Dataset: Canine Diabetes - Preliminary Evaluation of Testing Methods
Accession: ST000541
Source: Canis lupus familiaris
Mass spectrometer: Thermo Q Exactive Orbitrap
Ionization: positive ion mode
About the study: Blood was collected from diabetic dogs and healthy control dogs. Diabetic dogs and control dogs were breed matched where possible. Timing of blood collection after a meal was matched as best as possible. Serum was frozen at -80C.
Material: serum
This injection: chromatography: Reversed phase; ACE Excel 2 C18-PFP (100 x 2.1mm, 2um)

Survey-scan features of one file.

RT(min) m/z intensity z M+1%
0.85 365.1045 5.5e5 - -
0.85 112.0503 4.7e5 - -
0.85 84.9596 4.2e5 - -
0.86 257.0734 9.8e5 - -
0.86 258.1190 2.8e5 - -
0.86 196.0420 2.7e5 - -
0.86 134.0445 2.3e5 - -
0.86 173.0916 4.3e5 - -
0.86 103.0500 4.2e5 - -
0.86 119.0775 2.5e5 - -
0.86 137.5263 2.2e5 - -
0.86 151.0471 1.0e6 - -
0.86 172.0540 4.2e5 - -
0.86 91.0275 2.7e5 - -
0.87 199.0626 3.7e5 - -
0.87 109.1011 2.7e5 - -
0.87 123.0439 2.4e5 - -
0.87 235.0919 2.2e5 - -
0.87 170.0786 2.0e5 - -
0.87 243.0029 1.8e5 - -
0.87 161.0917 9.4e5 - -
0.87 226.1180 5.9e5 - -
0.87 172.9562 4.3e5 - -
0.87 118.1214 3.3e5 - -
0.87 143.5265 3.3e5 - -
0.87 360.1493 2.0e5 - -
0.87 149.9401 3.5e5 - -
0.87 139.1115 2.9e5 - -
0.87 99.0802 2.0e5 - -
0.88 249.1551 1.1e6 1 11
0.88 188.1024 8.2e5 - -
0.88 278.0798 5.6e5 - -
0.88 72.0807 4.6e5 - -
0.88 115.0389 4.4e5 - -
0.88 130.5254 3.4e5 - -
0.88 112.0616 3.1e5 - -
0.88 85.0648 2.1e5 - -
0.88 92.5223 2.1e5 - -
0.88 252.1740 2.0e5 - -
0.88 254.1491 8.6e5 - -
0.88 116.1065 6.9e5 - -
0.88 223.1646 2.6e5 - -
0.88 100.0287 2.5e5 - -
0.88 263.1453 2.2e5 - -
0.88 286.1137 5.0e5 - -
0.88 91.0275 4.8e5 - -
0.88 183.0759 2.9e5 - -
0.89 117.0543 1.3e6 - -
0.89 181.1540 5.2e5 - -
0.89 104.0340 2.5e5 - -
0.89 205.1177 2.4e5 - -
0.89 242.1241 2.2e5 - -
0.89 207.1446 2.1e5 - -
0.89 144.9918 2.1e5 - -
0.89 138.0786 2.1e5 - -
0.89 163.0596 1.3e6 - -
0.89 231.1444 8.6e5 1 11
0.89 133.0737 7.5e5 - -
0.89 139.5308 7.2e5 - -
0.89 154.0584 5.9e5 - -
0.89 265.0225 2.3e5 - -
0.89 100.0327 1.9e5 - -
0.89 88.0392 4.3e5 - -
0.89 98.0574 4.0e5 - -
0.89 98.5119 2.1e5 - -
0.90 245.1349 2.7e5 - -
0.91 130.0860 1.4e6 - -
0.91 131.0813 3.8e5 - -
0.91 152.0218 5.7e5 - -
0.91 86.0712 5.4e5 - -
0.91 160.0713 2.6e5 - -
0.91 90.0913 2.4e5 - -
0.91 126.0549 2.1e5 - -
0.91 243.1444 2.1e5 - -
0.91 206.0878 7.8e5 - -
0.91 128.5207 5.4e5 - -
0.91 173.0915 4.1e5 - -
0.91 243.0029 2.2e5 - -
0.91 123.5941 2.0e5 - -
0.91 95.0854 1.8e5 - -
0.92 198.0180 5.7e5 - -
0.92 110.0086 1.8e5 - -
0.92 142.0244 1.3e6 - -
0.92 211.0432 1.2e6 - -
0.92 81.5205 7.8e5 - -
0.92 143.0562 5.7e5 - -
0.92 134.5212 1.8e5 - -
0.92 143.5262 6.2e5 - -
0.92 191.1216 3.3e5 - -
0.92 186.0871 2.6e5 - -
0.92 136.5071 2.2e5 - -
0.92 140.0288 2.0e5 - -
0.93 139.0624 2.5e5 - -
0.93 184.0597 2.2e5 - -
0.93 297.1522 2.0e5 - -
0.93 123.1166 1.8e5 - -
0.93 199.1688 1.8e5 - -
0.93 163.1095 9.9e5 - -
0.93 82.0263 3.6e5 - -
0.93 279.1908 3.5e5 - -
